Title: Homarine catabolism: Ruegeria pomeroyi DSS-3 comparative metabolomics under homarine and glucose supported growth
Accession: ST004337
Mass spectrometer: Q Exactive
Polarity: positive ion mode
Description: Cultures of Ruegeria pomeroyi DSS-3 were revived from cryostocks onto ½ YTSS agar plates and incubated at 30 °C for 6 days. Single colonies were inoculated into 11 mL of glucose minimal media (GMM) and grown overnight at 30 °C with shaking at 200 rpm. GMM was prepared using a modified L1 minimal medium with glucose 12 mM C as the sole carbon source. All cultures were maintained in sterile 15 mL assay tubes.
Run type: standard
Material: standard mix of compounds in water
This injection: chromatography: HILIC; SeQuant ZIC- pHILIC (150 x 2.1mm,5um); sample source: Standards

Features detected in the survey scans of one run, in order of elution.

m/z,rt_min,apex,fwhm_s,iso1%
66.0346,8.12,4.1e4,13,-
270.1482,8.12,3.9e4,19,-
175.1230,8.14,7.0e4,39,-
492.3235,8.14,6.2e4,13,-
94.0531,8.14,4.8e4,9,-
137.1157,8.14,3.5e4,9,-
95.0860,8.14,3.3e4,23,-
322.1130,8.15,6.0e4,8,-
167.1543,8.15,4.7e4,36,-
60.0674,8.15,3.1e4,20,-
109.1015,8.15,3.0e4,13,-
87.0446,8.17,2.7e5,18,-
122.0368,8.17,5.3e4,14,-
102.0342,8.17,4.8e4,7,-
133.0761,8.17,3.1e4,15,-
196.0969,8.18,9.1e4,15,-
78.9563,8.18,4.3e4,12,-
256.2635,8.18,3.7e4,31,-
158.0812,8.18,3.6e4,13,-
336.3259,8.20,3.8e4,13,-
313.1755,8.21,3.0e4,7,-
144.9275,8.23,6.4e4,25,-
120.0657,8.23,2.6e4,17,-
148.1121,8.23,2.4e4,14,-
216.0665,8.24,3.9e4,5,-
332.1621,8.24,2.8e4,7,-
162.0087,8.26,4.6e4,9,-
297.0943,8.26,4.1e4,19,-
327.0683,8.26,3.3e4,8,-
100.0874,8.26,2.9e4,5,-
185.1282,8.26,2.5e4,19,-
292.1389,8.28,7.8e4,26,-
329.2796,8.28,3.3e4,18,-
338.1444,8.28,3.3e4,12,-
212.0328,8.28,3.3e4,22,-
233.9149,8.28,3.1e4,4,-
93.0578,8.28,2.3e4,8,-
193.1337,8.28,2.3e4,18,-
145.9855,8.29,5.0e4,25,-
151.0967,8.29,3.0e4,23,-
127.0503,8.29,2.5e4,14,-
122.5473,8.29,2.4e4,17,-
250.1779,8.29,2.4e4,16,-
133.0630,8.29,2.3e4,10,-
126.0915,8.31,2.1e4,13,-
128.9537,8.32,2.6e5,31,-
278.9031,8.32,4.1e4,16,-
163.0328,8.32,2.3e4,12,-
343.0999,8.34,4.2e4,15,-
156.1020,8.34,3.6e4,17,-
115.0505,8.34,2.6e4,21,-
105.0680,8.34,2.6e4,8,-
228.2323,8.34,2.4e4,11,-
120.9725,8.34,2.3e4,9,-
136.0870,8.34,2.2e4,14,-
122.0065,8.37,4.9e4,39,-
176.0919,8.37,2.3e4,13,-
166.0863,8.37,2.2e4,7,-
139.0866,8.37,2.1e4,14,-
137.0823,8.39,2.6e4,16,-
174.0762,8.39,2.5e4,14,-
143.0816,8.39,2.4e4,14,-
170.0923,8.39,2.3e4,12,-
169.1084,8.39,2.1e4,9,-
114.5586,8.40,2.9e4,14,-
164.1364,8.40,2.3e4,12,-
199.1693,8.40,2.1e4,14,-
244.1908,8.42,2.8e4,10,-
256.1655,8.42,2.7e4,21,-
98.0969,8.42,2.4e4,16,-
171.0652,8.43,5.5e4,28,-
287.1100,8.43,3.8e4,15,-
100.0874,8.43,2.4e4,13,-
316.2847,8.43,2.1e4,13,-
126.1028,8.45,2.8e4,16,-
243.2068,8.45,2.2e4,15,-
279.0815,8.47,3.7e4,17,-
101.1077,8.47,2.8e4,16,-
352.1601,8.49,7.1e4,16,-
133.0633,8.49,2.4e4,11,-
103.9560,8.49,2.3e4,20,-
112.1124,8.50,4.1e4,24,-
290.2688,8.50,3.9e4,35,-
341.1252,8.50,2.8e4,12,-
105.0550,8.52,1.3e5,13,-
84.0580,8.52,2.6e4,22,-
211.0577,8.53,1.3e5,15,-
103.0394,8.53,5.7e4,17,-
153.0522,8.53,4.5e4,15,-
301.0634,8.53,3.6e4,14,-
438.1970,8.53,3.6e4,8,-
315.3009,8.53,3.2e4,11,-
330.0667,8.53,2.9e4,11,-
165.0709,8.53,2.8e4,7,-
132.0740,8.53,2.7e4,16,-
349.1605,8.55,1.9e5,20,24
122.0813,8.55,8.8e4,16,-
115.1232,8.55,4.3e4,24,-
151.0353,8.55,3.5e4,22,-
193.1587,8.55,2.7e4,10,-
159.0765,8.55,2.2e4,23,-
394.1708,8.56,2.0e5,12,-
339.1294,8.56,1.9e5,44,-
293.1705,8.56,6.4e4,10,-
524.1769,8.56,4.8e4,14,-
296.1703,8.56,4.6e4,14,-
103.7956,8.56,4.1e4,15,-
123.0555,8.56,3.6e4,27,-
113.0462,8.56,3.4e4,18,-
384.3583,8.56,3.3e4,16,-
126.0531,8.56,2.8e4,24,-
142.1227,8.56,2.6e4,19,-
143.1544,8.56,2.5e4,22,-
72.0451,8.56,2.4e4,7,-
329.0633,8.58,2.0e5,13,-
338.1808,8.58,1.0e5,13,-
207.1057,8.58,7.3e4,20,-
468.1878,8.58,4.0e4,9,-
291.1074,8.58,3.7e4,11,-
322.1497,8.58,3.7e4,28,-
105.0680,8.59,1.9e5,15,-
252.1442,8.59,1.8e5,18,-
309.1372,8.59,7.4e4,17,-
235.1177,8.59,7.0e4,12,-
163.0754,8.59,4.8e4,21,-
445.1648,8.59,3.8e4,17,-
102.0342,8.59,3.0e4,12,-
159.1129,8.61,1.3e5,12,-
408.1863,8.61,1.0e5,10,-
113.0601,8.61,1.0e5,16,-
337.1685,8.61,6.2e4,15,-
221.0843,8.61,6.0e4,14,-
148.0345,8.61,4.2e4,21,-
250.9878,8.61,4.2e4,27,-
182.0481,8.61,4.1e4,16,-
187.1442,8.61,4.0e4,8,-
198.1236,8.61,3.8e4,18,-
207.0189,8.61,3.1e4,14,-
403.1487,8.61,3.0e4,6,-
306.1546,8.61,2.9e4,5,-
105.0773,8.63,9.2e4,14,-
104.0512,8.63,5.1e4,9,-
87.0923,8.63,3.8e4,28,-
104.1265,8.63,3.3e4,6,-
115.0951,8.63,2.6e4,17,-
99.0922,8.63,2.5e4,24,-
192.0608,8.64,1.5e5,16,-
74.0244,8.64,1.1e5,15,-
352.1966,8.64,8.5e4,10,-
138.0662,8.64,5.2e4,10,-
211.0935,8.64,4.8e4,12,-
106.0775,8.64,4.0e4,14,-
104.0375,8.64,2.5e4,6,-
170.0787,8.66,1.4e5,12,-
316.1884,8.66,7.4e4,15,-
162.0502,8.67,9.4e4,17,-
340.1328,8.67,3.4e4,34,-
67.0424,8.67,3.4e4,18,-
180.0785,8.69,4.7e4,14,-
82.0145,8.69,2.2e4,28,-
192.0879,8.70,6.3e4,8,-
221.0747,8.70,4.1e4,14,-
124.0438,8.72,4.6e4,18,-
117.0662,8.72,3.6e4,6,-
91.0548,8.73,4.9e4,9,-
228.0688,8.73,4.8e4,11,-
190.0499,8.75,6.5e4,13,-
313.1433,8.75,5.9e4,20,-
102.0666,8.75,5.0e4,8,-
236.0729,8.75,4.8e4,40,-
62.9825,8.77,1.0e5,52,-
96.0813,8.77,5.5e4,27,-
119.0837,8.77,4.9e4,18,-
194.1177,8.78,1.5e5,58,-
61.0114,8.78,1.1e5,5,-
180.1593,8.78,7.3e4,7,-
252.1079,8.80,9.9e4,10,-
100.0761,8.81,2.4e5,40,-
181.0809,8.84,9.7e4,8,-
120.6868,8.84,9.1e4,8,-
292.0357,8.84,7.9e4,10,-
77.0426,8.86,1.9e5,15,-
160.0593,8.87,1.5e5,14,-
62.0193,8.87,1.4e5,11,-
80.9485,8.87,1.3e5,11,-
106.0087,8.87,8.8e4,9,-
143.0137,8.89,1.8e5,18,-
61.0114,8.89,1.5e5,9,-
103.0217,8.89,9.9e4,10,-
160.6246,8.90,1.3e5,12,-
159.5716,8.90,1.3e5,16,-
226.7736,8.90,1.2e5,18,-
152.0472,8.92,7.3e4,11,-
214.1075,8.93,9.2e4,8,-
223.0964,8.93,8.7e4,57,-
102.1281,8.93,6.8e4,18,-
276.0818,8.95,1.7e5,12,-
147.0917,8.95,1.3e5,73,-
235.0805,8.95,8.5e4,63,-
178.1226,8.97,2.0e5,93,-
